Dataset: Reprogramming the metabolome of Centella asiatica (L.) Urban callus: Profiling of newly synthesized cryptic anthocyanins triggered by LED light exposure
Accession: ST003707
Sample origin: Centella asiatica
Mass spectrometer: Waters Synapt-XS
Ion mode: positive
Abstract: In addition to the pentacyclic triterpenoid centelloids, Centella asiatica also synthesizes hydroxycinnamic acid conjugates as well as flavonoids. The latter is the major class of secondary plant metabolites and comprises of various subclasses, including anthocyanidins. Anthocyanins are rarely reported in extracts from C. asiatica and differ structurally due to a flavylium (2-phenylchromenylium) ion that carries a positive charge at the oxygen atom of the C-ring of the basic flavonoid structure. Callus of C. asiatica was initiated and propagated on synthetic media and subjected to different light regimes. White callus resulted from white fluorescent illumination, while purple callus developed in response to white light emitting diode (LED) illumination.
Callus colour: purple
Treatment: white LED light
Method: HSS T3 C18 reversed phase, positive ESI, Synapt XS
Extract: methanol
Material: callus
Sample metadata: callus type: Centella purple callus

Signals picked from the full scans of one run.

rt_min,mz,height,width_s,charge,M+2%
8.49,475.223,3.4e2,2,-,-
8.49,475.200,3.4e2,3,1,-
8.49,295.118,3.0e2,2,-,-
8.49,339.111,2.4e2,1,-,-
8.49,440.236,2.4e2,2,-,-
8.49,354.306,2.6e2,2,-,-
8.50,357.125,4.7e2,3,1,-
8.51,355.201,3.9e2,2,-,-
8.51,224.150,3.7e2,2,-,-
8.51,187.145,2.6e2,2,-,-
8.51,158.108,2.4e2,5,-,-
8.51,441.134,2.4e2,2,-,-
8.51,415.188,4.9e2,3,-,-
8.51,393.207,4.7e2,3,-,-
8.52,433.204,3.0e2,2,-,-
8.53,247.186,4.6e2,11,-,-
8.53,344.085,3.2e2,2,-,-
8.53,354.321,2.5e2,2,-,-
8.53,191.009,2.5e2,5,-,-
8.53,398.142,2.4e2,3,-,-
8.53,532.211,2.4e2,2,1,-
8.53,459.219,2.3e2,5,-,-
8.54,551.146,2.9e2,3,1,-
8.54,566.230,3.8e2,3,1,-
8.54,343.144,3.7e2,3,-,-
8.54,351.113,3.5e2,2,-,-
8.54,354.313,3.0e2,10,-,-
8.54,413.177,2.4e2,1,-,-
8.55,329.180,4.4e2,2,-,-
8.55,187.141,3.0e2,10,-,-
8.55,329.176,5.2e2,3,-,-
8.55,412.250,2.5e2,2,-,-
8.55,377.207,3.3e2,3,-,-
8.56,395.223,4.6e2,5,-,-
8.56,417.204,6.2e2,4,-,-
8.56,487.209,2.3e2,3,-,-
8.56,487.196,2.7e2,3,1,-
8.57,517.177,3.1e2,2,1,-
8.58,247.188,4.0e2,2,-,-
8.59,351.194,6.9e2,2,1,-
8.59,191.008,2.2e2,2,-,-
8.59,194.134,2.4e2,4,-,-
8.60,245.157,5.4e2,3,-,-
8.60,289.177,3.9e2,1,-,-
8.60,224.144,3.6e2,6,-,-
8.60,493.230,5.8e2,3,1,-
8.60,529.281,2.9e2,3,-,-
8.60,457.205,2.8e2,3,1,-
8.60,452.244,2.4e2,2,-,-
8.60,549.211,2.4e2,2,-,-
8.60,511.232,2.4e2,2,-,-
8.61,351.191,5.0e2,1,-,-
8.61,503.254,4.8e2,3,-,-
8.61,511.243,4.0e2,3,1,-
8.61,200.005,3.8e2,11,-,-
8.61,511.255,2.9e2,3,-,-
8.61,529.272,2.6e2,3,-,-
8.62,354.203,5.3e2,2,-,-
8.62,453.252,2.4e2,3,-,-
8.62,596.374,2.2e2,2,-,-
8.63,475.225,3.8e2,3,-,-
8.63,171.162,2.9e2,12,-,-
8.63,280.122,2.8e2,4,-,-
8.63,475.216,4.4e2,3,1,-
8.63,451.157,2.3e2,2,-,-
8.64,181.100,7.0e2,2,-,-
8.64,247.184,4.4e2,7,-,-
8.64,402.172,3.6e2,3,-,-
8.64,407.123,2.8e2,2,-,-
8.64,279.184,2.4e2,2,-,-
8.64,412.212,3.0e2,2,-,-
8.65,165.105,3.3e2,2,-,-
8.66,412.226,2.6e2,1,-,-
8.66,453.268,2.7e2,5,-,-
8.66,413.172,2.6e2,3,-,-
8.66,158.972,2.3e2,4,-,-
8.67,239.108,4.8e2,2,-,-
8.67,217.125,4.9e2,4,-,-
8.67,520.369,3.5e2,3,-,-
8.67,415.196,2.5e2,4,-,-
8.69,229.096,5.1e2,3,-,-
8.69,567.237,4.5e2,3,-,-
8.69,398.235,3.2e2,5,-,-
8.69,455.296,2.6e2,5,1,-
8.69,692.318,5.6e2,2,2,-
8.69,443.116,5.1e2,2,-,-
8.69,213.057,5.0e2,3,-,-
8.69,357.113,4.3e2,3,-,-
8.69,524.236,3.9e2,2,-,-
8.69,400.189,3.2e2,3,-,-
8.69,533.229,2.3e2,1,-,-
8.69,516.252,2.2e2,2,-,-
8.69,695.323,7.0e2,3,1,15
8.69,301.151,6.4e2,2,-,-
8.69,585.252,6.2e2,3,1,-
8.69,357.106,4.4e2,3,1,-
8.69,325.134,4.2e2,3,1,-
8.69,339.100,3.1e2,3,-,-
8.69,249.611,2.5e2,3,-,-
8.69,475.199,2.3e2,3,-,-
